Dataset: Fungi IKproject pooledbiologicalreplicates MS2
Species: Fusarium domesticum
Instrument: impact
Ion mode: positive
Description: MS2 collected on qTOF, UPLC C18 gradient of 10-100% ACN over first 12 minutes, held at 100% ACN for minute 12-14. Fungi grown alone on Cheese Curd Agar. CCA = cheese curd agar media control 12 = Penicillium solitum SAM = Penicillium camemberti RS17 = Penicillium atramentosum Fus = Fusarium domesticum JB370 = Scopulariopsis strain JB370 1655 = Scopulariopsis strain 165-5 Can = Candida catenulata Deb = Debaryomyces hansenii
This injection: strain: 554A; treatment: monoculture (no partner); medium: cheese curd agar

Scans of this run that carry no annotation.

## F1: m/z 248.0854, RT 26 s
mass:59.046; y:13
mass:61.011; y:17
mass:74.935; y:18
mass:84.960; y:100
mass:95.974; y:17
mass:97.993; y:28
mass:100.989; y:70
mass:110.981; y:16
mass:111.014; y:14
mass:112.009; y:19
mass:113.987; y:65
mass:115.943; y:16
mass:115.966; y:20
mass:120.060; y:22
mass:125.025; y:16
mass:131.002; y:15
mass:134.036; y:16
mass:141.022; y:15
mass:143.040; y:21
mass:144.990; y:19
mass:146.987; y:19
mass:147.060; y:15
mass:148.987; y:29
mass:158.954; y:19
mass:160.952; y:15
mass:162.907; y:21
mass:163.908; y:23
mass:165.011; y:23
mass:167.997; y:23
mass:176.978; y:17
mass:177.082; y:15
mass:178.890; y:16
mass:191.035; y:17
mass:237.114; y:16
mass:239.155; y:14
mass:244.993; y:16

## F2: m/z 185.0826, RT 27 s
mass:71.014; y:6
mass:72.077; y:5
mass:72.938; y:24
mass:72.999; y:5
mass:84.961; y:62
mass:88.933; y:16
mass:96.938; y:5
mass:97.969; y:100
mass:98.977; y:12
mass:99.947; y:5
mass:99.966; y:5
mass:100.935; y:8
mass:100.992; y:8
mass:101.953; y:5
mass:105.936; y:7
mass:109.067; y:4
mass:112.955; y:5
mass:112.969; y:5
mass:113.964; y:24
mass:114.956; y:7
mass:115.966; y:8
mass:116.953; y:7
mass:118.943; y:8
mass:128.940; y:5
mass:128.989; y:9
mass:130.170; y:6
mass:139.079; y:5
mass:141.960; y:37
mass:142.966; y:8
mass:143.003; y:8
mass:143.062; y:6
mass:146.998; y:7
mass:157.058; y:5
mass:159.970; y:10
mass:164.943; y:5
mass:164.985; y:6

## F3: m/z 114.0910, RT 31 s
mass:55.936; y:14
mass:56.967; y:5
mass:59.930; y:7
mass:59.940; y:2
mass:70.943; y:9
mass:71.929; y:9
mass:72.937; y:100
mass:74.937; y:17
mass:77.038; y:12
mass:81.937; y:13

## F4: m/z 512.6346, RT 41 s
mass:90.977; y:16
mass:112.090; y:9
mass:147.077; y:9
mass:158.965; y:21
mass:219.087; y:11
mass:226.952; y:75
mass:242.927; y:42
mass:244.128; y:100
mass:244.931; y:11
mass:245.133; y:14
mass:263.121; y:10
mass:272.944; y:19
mass:288.921; y:24
mass:321.036; y:9
mass:327.052; y:9
mass:330.000; y:9
mass:362.923; y:10
mass:365.732; y:10
mass:375.040; y:10
mass:375.994; y:11
mass:376.906; y:14
mass:379.911; y:9
mass:397.982; y:9
mass:445.680; y:11
mass:456.677; y:12
mass:463.947; y:24
mass:464.284; y:11
mass:493.291; y:8
mass:497.804; y:10
mass:507.297; y:24
mass:509.296; y:19
mass:509.804; y:10

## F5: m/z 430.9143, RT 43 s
mass:80.948; y:10
mass:82.945; y:4
mass:90.978; y:19
mass:96.922; y:5
mass:98.920; y:6
mass:112.897; y:4
mass:114.894; y:2
mass:134.020; y:5
mass:147.002; y:2
mass:158.965; y:9
mass:177.012; y:5
mass:191.042; y:7
mass:191.080; y:3
mass:200.042; y:6
mass:203.057; y:2
mass:214.008; y:2
mass:221.019; y:4
mass:267.044; y:5
mass:280.093; y:6
mass:365.106; y:100
mass:366.109; y:15
mass:367.111; y:2

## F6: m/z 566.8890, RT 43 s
mass:80.948; y:35
mass:82.945; y:11
mass:96.922; y:100
mass:98.920; y:54
mass:104.107; y:17
mass:112.897; y:14
mass:114.894; y:17
mass:140.903; y:7
mass:150.014; y:10
mass:180.005; y:9
mass:196.864; y:11
mass:198.864; y:9
mass:200.045; y:9
mass:205.071; y:8
mass:206.893; y:11
mass:208.891; y:9
mass:214.007; y:11
mass:214.838; y:8
mass:221.019; y:17
mass:254.828; y:8
mass:256.822; y:41
mass:258.820; y:15
mass:270.797; y:14
mass:271.966; y:24
mass:272.795; y:17
mass:273.963; y:28
mass:274.794; y:10
mass:277.086; y:12
mass:280.096; y:15
mass:313.669; y:9
mass:329.926; y:9
mass:333.882; y:8
mass:335.097; y:8
mass:337.111; y:53
mass:338.113; y:12
mass:365.104; y:38

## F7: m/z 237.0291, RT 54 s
mass:73.027; y:5
mass:84.960; y:6
mass:97.028; y:5
mass:97.992; y:7
mass:100.994; y:12
mass:101.059; y:5
mass:110.977; y:5
mass:115.040; y:5
mass:116.965; y:100
mass:119.049; y:5
mass:128.989; y:17
mass:134.972; y:21
mass:142.018; y:7
mass:143.092; y:5
mass:144.962; y:6
mass:145.019; y:6
mass:145.034; y:6
mass:149.004; y:7
mass:150.034; y:6
mass:158.970; y:5
mass:159.036; y:6
mass:160.991; y:22
mass:162.993; y:5
mass:163.055; y:5
mass:166.960; y:5
mass:167.086; y:6
mass:174.949; y:5
mass:174.991; y:11
mass:175.058; y:7
mass:180.935; y:8
mass:188.984; y:16
mass:190.001; y:6
mass:192.965; y:5
mass:193.011; y:5
mass:217.086; y:6
mass:235.115; y:5

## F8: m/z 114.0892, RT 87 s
mass:46.070; y:4
mass:56.964; y:14
mass:59.931; y:7
mass:66.930; y:7
mass:70.941; y:19
mass:71.931; y:21
mass:71.955; y:16
mass:72.937; y:100
mass:73.937; y:9
mass:75.023; y:16
mass:76.932; y:12
mass:91.930; y:5
mass:100.938; y:9

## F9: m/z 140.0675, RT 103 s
mass:55.933; y:48
mass:56.942; y:11
mass:57.938; y:12
mass:60.974; y:17
mass:63.943; y:11
mass:64.997; y:19
mass:65.941; y:14
mass:67.937; y:31
mass:68.935; y:21
mass:71.929; y:8
mass:72.081; y:18
mass:72.937; y:39
mass:74.975; y:13
mass:78.986; y:10
mass:80.982; y:20
mass:81.047; y:22
mass:81.958; y:15
mass:82.980; y:14
mass:84.960; y:100
mass:85.966; y:16
mass:88.968; y:19
mass:89.011; y:19
mass:91.057; y:16
mass:96.972; y:18
mass:98.976; y:80
mass:100.079; y:20
mass:101.011; y:19
mass:102.970; y:11
mass:109.991; y:21
mass:110.975; y:20
mass:116.989; y:12
mass:119.971; y:17
mass:120.085; y:17
mass:121.038; y:9
mass:128.940; y:45

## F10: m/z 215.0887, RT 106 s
mass:56.967; y:30
mass:58.961; y:15
mass:67.056; y:15
mass:69.949; y:18
mass:70.961; y:22
mass:71.940; y:20
mass:71.953; y:16
mass:72.939; y:21
mass:76.007; y:25
mass:82.980; y:20
mass:84.960; y:100
mass:89.907; y:16
mass:90.908; y:16
mass:92.900; y:18
mass:100.989; y:20
mass:102.973; y:16
mass:109.000; y:16
mass:113.962; y:18
mass:113.978; y:19
mass:113.990; y:24
mass:114.991; y:22
mass:118.964; y:17
mass:123.010; y:21
mass:125.028; y:21
mass:126.051; y:16
mass:131.013; y:18
mass:131.992; y:20
mass:138.954; y:36
mass:139.069; y:19
mass:145.955; y:21
mass:146.996; y:16
mass:149.944; y:17
mass:157.015; y:20
mass:168.102; y:17
mass:170.922; y:18
mass:176.914; y:19

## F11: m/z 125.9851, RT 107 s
mass:60.986; y:26
mass:67.934; y:12
mass:71.929; y:6
mass:71.951; y:14
mass:72.938; y:35
mass:78.984; y:12
mass:79.036; y:11
mass:81.939; y:66
mass:82.998; y:10
mass:83.049; y:13
mass:83.976; y:11
mass:84.940; y:17
mass:84.961; y:100
mass:88.952; y:13
mass:88.983; y:11
mass:96.998; y:14
mass:97.968; y:11
mass:100.957; y:15
mass:102.951; y:11
mass:108.055; y:19
mass:109.942; y:22
mass:111.943; y:16
mass:113.963; y:17
mass:115.006; y:12
mass:123.057; y:26
mass:124.088; y:13

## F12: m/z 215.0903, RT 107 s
mass:56.967; y:13
mass:69.069; y:11
mass:70.959; y:26
mass:71.949; y:11
mass:72.936; y:13
mass:76.940; y:12
mass:77.066; y:16
mass:82.982; y:16
mass:84.961; y:100
mass:85.034; y:16
mass:89.949; y:14
mass:95.049; y:15
mass:96.083; y:16
mass:97.942; y:14
mass:97.970; y:13
mass:112.958; y:16
mass:113.989; y:14
mass:114.949; y:10
mass:114.984; y:13
mass:115.958; y:12
mass:118.944; y:15
mass:119.950; y:12
mass:120.954; y:36
mass:123.012; y:12
mass:125.027; y:15
mass:128.930; y:13
mass:129.972; y:11
mass:130.944; y:12
mass:131.915; y:15
mass:141.945; y:14
mass:147.971; y:28
mass:149.977; y:11
mass:150.957; y:16
mass:156.969; y:12
mass:161.051; y:11
mass:168.970; y:17

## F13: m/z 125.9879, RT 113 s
mass:55.935; y:20
mass:57.935; y:26
mass:67.936; y:12
mass:72.938; y:12
mass:79.057; y:16
mass:80.945; y:15
mass:81.064; y:6
mass:81.938; y:38
mass:82.942; y:15
mass:83.001; y:10
mass:83.034; y:28
mass:84.940; y:21
mass:84.960; y:100
mass:85.055; y:19
mass:96.046; y:17
mass:97.935; y:17
mass:99.949; y:17
mass:100.942; y:13
mass:105.940; y:17
mass:108.044; y:15
mass:109.037; y:10
mass:109.943; y:20
mass:110.047; y:14
mass:112.943; y:29
mass:116.930; y:17
mass:124.089; y:20

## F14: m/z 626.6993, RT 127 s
mass:72.081; y:24
mass:132.102; y:5
mass:150.057; y:5
mass:211.172; y:5
mass:231.167; y:8
mass:360.214; y:6
mass:421.760; y:5
mass:450.968; y:5
mass:455.233; y:5
mass:479.134; y:6
mass:506.973; y:6
mass:513.947; y:5
mass:514.449; y:5
mass:540.620; y:6
mass:540.651; y:5
mass:549.647; y:26
mass:549.677; y:9
mass:549.979; y:20
mass:550.313; y:5
mass:550.649; y:6
mass:556.224; y:6
mass:562.444; y:5
mass:573.342; y:12
mass:573.671; y:7
mass:573.998; y:6
mass:579.579; y:6
mass:582.671; y:25
mass:582.999; y:23
mass:583.336; y:12
mass:583.645; y:6
mass:620.373; y:6
mass:620.652; y:8
mass:623.336; y:6
mass:623.660; y:5
mass:624.333; y:9
mass:626.701; y:100

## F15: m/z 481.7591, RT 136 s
mass:91.039; y:7
mass:96.047; y:7
mass:113.060; y:100
mass:131.083; y:15
mass:140.064; y:7
mass:147.080; y:9
mass:155.085; y:7
mass:157.065; y:7
mass:185.977; y:8
mass:187.106; y:5
mass:226.123; y:10
mass:227.103; y:11
mass:243.136; y:14
mass:244.129; y:20
mass:263.082; y:5
mass:299.123; y:5
mass:299.951; y:5
mass:346.202; y:5
mass:353.940; y:6
mass:354.054; y:5
mass:355.196; y:28
mass:372.930; y:6
mass:373.209; y:15
mass:382.950; y:6
mass:383.819; y:7
mass:385.948; y:6
mass:386.849; y:6
mass:387.978; y:6
mass:394.847; y:7
mass:395.983; y:6
mass:397.909; y:6
mass:452.223; y:5
mass:456.965; y:5
mass:457.552; y:5
mass:466.241; y:8
mass:467.247; y:22

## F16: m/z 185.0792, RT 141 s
mass:55.936; y:4
mass:56.943; y:8
mass:60.938; y:3
mass:62.984; y:4
mass:67.041; y:5
mass:71.930; y:8
mass:72.938; y:15
mass:82.980; y:3
mass:83.942; y:3
mass:84.960; y:100
mass:85.948; y:4
mass:86.100; y:4
mass:86.961; y:5
mass:90.905; y:6
mass:90.948; y:4
mass:97.969; y:31
mass:98.961; y:5
mass:98.975; y:15
mass:99.031; y:4
mass:100.932; y:9
mass:100.966; y:4
mass:102.972; y:4
mass:106.081; y:5
mass:109.048; y:6
mass:112.953; y:4
mass:113.001; y:3
mass:116.951; y:4
mass:116.973; y:4
mass:117.960; y:3
mass:118.966; y:7
mass:119.944; y:5
mass:128.939; y:7
mass:129.942; y:5
mass:134.948; y:4
mass:140.951; y:5
mass:178.921; y:4

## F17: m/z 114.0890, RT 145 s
mass:55.936; y:24
mass:56.967; y:13
mass:67.056; y:14
mass:70.944; y:12
mass:71.929; y:22
mass:72.938; y:100
mass:79.057; y:9

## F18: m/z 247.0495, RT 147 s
mass:84.961; y:22
mass:85.030; y:100
mass:86.101; y:11
mass:100.995; y:13
mass:113.987; y:48
mass:118.953; y:14
mass:125.029; y:10
mass:127.008; y:49
mass:129.006; y:13
mass:131.002; y:19
mass:135.001; y:11
mass:143.005; y:14
mass:145.018; y:45
mass:151.005; y:17
mass:158.023; y:18
mass:161.056; y:11
mass:163.029; y:12
mass:164.982; y:11
mass:166.080; y:12
mass:173.048; y:13
mass:180.899; y:10
mass:181.038; y:13
mass:182.068; y:12
mass:185.077; y:32
mass:185.093; y:14
mass:186.010; y:11
mass:187.094; y:13
mass:189.046; y:13
mass:191.059; y:20
mass:201.047; y:12
mass:203.005; y:17
mass:203.971; y:11
mass:215.025; y:13
mass:244.121; y:10
mass:245.069; y:11
mass:245.136; y:12

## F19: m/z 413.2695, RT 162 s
mass:86.096; y:20
mass:120.084; y:15
mass:157.095; y:16
mass:181.081; y:18
mass:185.173; y:14
mass:197.079; y:14
mass:219.063; y:15
mass:229.104; y:18
mass:239.902; y:16
mass:244.008; y:16
mass:266.915; y:20
mass:267.016; y:23
mass:271.178; y:17
mass:276.839; y:16
mass:276.929; y:15
mass:283.975; y:20
mass:293.162; y:19
mass:294.907; y:14
mass:297.034; y:16
mass:302.959; y:16
mass:303.016; y:16
mass:305.967; y:20
mass:321.975; y:16
mass:328.958; y:18
mass:329.123; y:21
mass:331.959; y:20
mass:337.996; y:16
mass:342.095; y:21
mass:348.193; y:15
mass:355.682; y:20
mass:355.706; y:20
mass:364.963; y:15
mass:375.860; y:14
mass:381.388; y:14
mass:391.933; y:18
mass:413.266; y:100

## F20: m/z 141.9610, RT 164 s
mass:55.934; y:9
mass:56.943; y:7
mass:59.930; y:5
mass:67.935; y:6
mass:71.952; y:8
mass:72.937; y:6
mass:74.952; y:7
mass:81.053; y:5
mass:84.961; y:100
mass:84.996; y:7
mass:87.033; y:8
mass:96.033; y:9
mass:96.080; y:8
mass:97.971; y:15
mass:98.099; y:5
mass:98.976; y:71
mass:100.933; y:12
mass:101.940; y:6
mass:102.973; y:6
mass:104.009; y:7
mass:104.030; y:7
mass:111.022; y:6
mass:115.966; y:6
mass:115.980; y:6
mass:116.933; y:12
mass:116.987; y:7
mass:118.943; y:6
mass:122.948; y:6
mass:124.112; y:6
mass:127.945; y:5
mass:128.942; y:11
mass:131.004; y:5
mass:131.995; y:6
mass:138.966; y:6
mass:138.992; y:5
mass:140.071; y:7

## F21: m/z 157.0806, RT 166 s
mass:60.959; y:7
mass:65.968; y:14
mass:67.937; y:18
mass:70.941; y:7
mass:70.958; y:10
mass:71.952; y:8
mass:72.938; y:100
mass:74.024; y:10
mass:75.937; y:8
mass:78.042; y:13
mass:78.984; y:22
mass:80.963; y:9
mass:81.072; y:16
mass:83.931; y:13
mass:88.955; y:14
mass:88.982; y:13
mass:90.014; y:13
mass:90.950; y:7
mass:93.046; y:12
mass:93.061; y:16
mass:95.049; y:17
mass:97.966; y:13
mass:98.977; y:57
mass:103.054; y:11
mass:103.956; y:11
mass:111.986; y:11
mass:113.981; y:8
mass:114.981; y:10
mass:116.936; y:8
mass:116.989; y:9
mass:117.023; y:12
mass:120.925; y:21
mass:128.986; y:16
mass:132.957; y:15
mass:138.953; y:9
mass:141.972; y:12

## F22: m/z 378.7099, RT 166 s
mass:70.065; y:27
mass:71.069; y:15
mass:120.083; y:36
mass:129.105; y:29
mass:206.047; y:19
mass:209.097; y:20
mass:216.887; y:21
mass:243.980; y:16
mass:247.994; y:15
mass:252.160; y:18
mass:256.022; y:27
mass:259.951; y:14
mass:263.139; y:100
mass:264.959; y:19
mass:272.958; y:15
mass:287.043; y:28
mass:296.038; y:17
mass:296.165; y:19
mass:302.887; y:15
mass:303.695; y:16
mass:308.984; y:27
mass:311.057; y:19
mass:312.676; y:16
mass:313.690; y:21
mass:319.963; y:15
mass:321.128; y:19
mass:321.194; y:20
mass:322.010; y:20
mass:322.190; y:15
mass:333.008; y:15
mass:339.334; y:24
mass:357.214; y:19
mass:360.693; y:20
mass:370.189; y:21
mass:377.126; y:19
mass:378.715; y:37

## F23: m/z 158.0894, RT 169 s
mass:56.942; y:13
mass:56.964; y:9
mass:59.009; y:9
mass:66.938; y:9
mass:68.936; y:11
mass:69.963; y:15
mass:70.957; y:14
mass:71.955; y:14
mass:72.939; y:28
mass:72.958; y:14
mass:76.927; y:17
mass:78.006; y:17
mass:78.985; y:13
mass:78.998; y:13
mass:81.057; y:11
mass:82.056; y:9
mass:83.930; y:11
mass:84.931; y:13
mass:84.961; y:39
mass:86.956; y:13
mass:87.028; y:17
mass:90.948; y:9
mass:90.978; y:16
mass:96.995; y:16
mass:97.993; y:20
mass:98.976; y:100
mass:100.947; y:16
mass:103.018; y:14
mass:107.049; y:13
mass:114.989; y:13
mass:115.006; y:11
mass:116.942; y:12
mass:118.925; y:7
mass:128.943; y:18
mass:129.937; y:16
mass:133.980; y:22

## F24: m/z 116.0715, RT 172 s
mass:55.941; y:13
mass:57.937; y:6
mass:58.067; y:13
mass:60.957; y:13
mass:70.962; y:10
mass:72.937; y:100
mass:77.039; y:8
mass:78.985; y:11
mass:81.942; y:14
mass:95.002; y:3
mass:97.970; y:14

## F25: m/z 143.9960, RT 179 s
mass:55.936; y:20
mass:56.967; y:9
mass:56.999; y:9
mass:57.934; y:10
mass:60.941; y:4
mass:60.989; y:6
mass:62.930; y:7
mass:62.982; y:20
mass:66.987; y:4
mass:67.935; y:10
mass:68.934; y:6
mass:69.934; y:9
mass:70.942; y:11
mass:70.960; y:5
mass:70.980; y:5
mass:71.935; y:8
mass:72.938; y:26
mass:82.981; y:8
mass:84.082; y:10
mass:84.936; y:3
mass:84.960; y:100
mass:87.022; y:15
mass:88.982; y:8
mass:90.949; y:10
mass:90.989; y:4
mass:91.053; y:6
mass:97.969; y:8
mass:100.934; y:23
mass:102.970; y:7
mass:115.930; y:4
mass:120.953; y:4
mass:122.022; y:10
mass:128.943; y:10

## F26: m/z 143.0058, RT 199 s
mass:65.944; y:7
mass:67.935; y:12
mass:68.937; y:8
mass:71.931; y:7
mass:71.952; y:18
mass:72.938; y:12
mass:82.053; y:8
mass:83.932; y:7
mass:84.961; y:100
mass:89.062; y:7
mass:92.021; y:8
mass:96.078; y:9
mass:97.081; y:8
mass:97.970; y:31
mass:97.993; y:15
mass:98.963; y:8
mass:98.976; y:18
mass:99.046; y:8
mass:100.934; y:9
mass:100.994; y:6
mass:102.966; y:8
mass:104.009; y:18
mass:111.948; y:7
mass:112.077; y:7
mass:113.964; y:7
mass:115.980; y:10
mass:118.065; y:9
mass:118.946; y:18
mass:122.019; y:11
mass:124.956; y:7
mass:125.028; y:7
mass:125.053; y:10
mass:126.967; y:21
mass:128.943; y:16
mass:140.955; y:9
mass:141.111; y:10

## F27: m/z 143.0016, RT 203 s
mass:55.936; y:9
mass:56.943; y:7
mass:60.937; y:8
mass:61.929; y:7
mass:67.935; y:25
mass:70.965; y:9
mass:71.929; y:7
mass:72.938; y:22
mass:73.065; y:7
mass:74.953; y:8
mass:80.994; y:6
mass:82.063; y:10
mass:84.961; y:100
mass:96.036; y:8
mass:96.080; y:6
mass:96.970; y:7
mass:97.969; y:18
mass:97.991; y:8
mass:98.897; y:7
mass:98.976; y:50
mass:101.951; y:11
mass:104.011; y:15
mass:105.039; y:14
mass:110.965; y:7
mass:116.923; y:7
mass:116.972; y:8
mass:118.064; y:8
mass:122.024; y:7
mass:122.156; y:8
mass:122.993; y:8
mass:124.009; y:11
mass:124.957; y:8
mass:128.930; y:7
mass:129.012; y:10
mass:130.966; y:11
mass:140.067; y:16

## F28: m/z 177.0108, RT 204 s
mass:60.987; y:18
mass:61.032; y:13
mass:70.959; y:14
mass:71.954; y:13
mass:72.987; y:36
mass:74.070; y:14
mass:82.076; y:15
mass:84.961; y:100
mass:95.973; y:16
mass:98.977; y:47
mass:99.003; y:16
mass:99.019; y:22
mass:112.931; y:13
mass:112.994; y:26
mass:114.996; y:13
mass:116.935; y:28
mass:116.977; y:38
mass:117.041; y:14
mass:117.933; y:21
mass:119.051; y:14
mass:120.988; y:15
mass:128.986; y:28
mass:130.955; y:15
mass:130.982; y:15
mass:131.002; y:46
mass:133.007; y:13
mass:133.929; y:20
mass:134.942; y:30
mass:135.969; y:13
mass:136.115; y:18
mass:137.047; y:12
mass:140.950; y:16
mass:140.998; y:13
mass:161.986; y:12
mass:165.009; y:13
mass:174.975; y:19

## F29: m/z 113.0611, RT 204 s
mass:56.969; y:15
mass:58.960; y:19
mass:69.045; y:11
mass:70.069; y:11
mass:71.930; y:9
mass:71.953; y:13
mass:72.938; y:100
mass:73.937; y:10
mass:74.937; y:11
mass:81.937; y:21
mass:90.949; y:31
mass:100.946; y:24

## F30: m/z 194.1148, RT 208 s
mass:56.967; y:9
mass:62.986; y:8
mass:70.066; y:8
mass:80.994; y:19
mass:84.960; y:13
mass:88.015; y:8
mass:96.941; y:17
mass:98.976; y:21
mass:98.993; y:12
mass:107.051; y:34
mass:110.073; y:8
mass:110.103; y:7
mass:110.978; y:10
mass:113.950; y:8
mass:114.949; y:8
mass:116.059; y:8
mass:116.933; y:11
mass:119.051; y:8
mass:125.029; y:11
mass:129.991; y:10
mass:131.974; y:10
mass:132.962; y:9
mass:135.044; y:100
mass:135.922; y:7
mass:136.047; y:10
mass:136.075; y:9
mass:141.972; y:8
mass:146.975; y:10
mass:149.948; y:8
mass:152.953; y:21
mass:157.142; y:9
mass:170.962; y:8
mass:175.033; y:8
mass:175.982; y:9
mass:180.927; y:7
mass:194.117; y:21
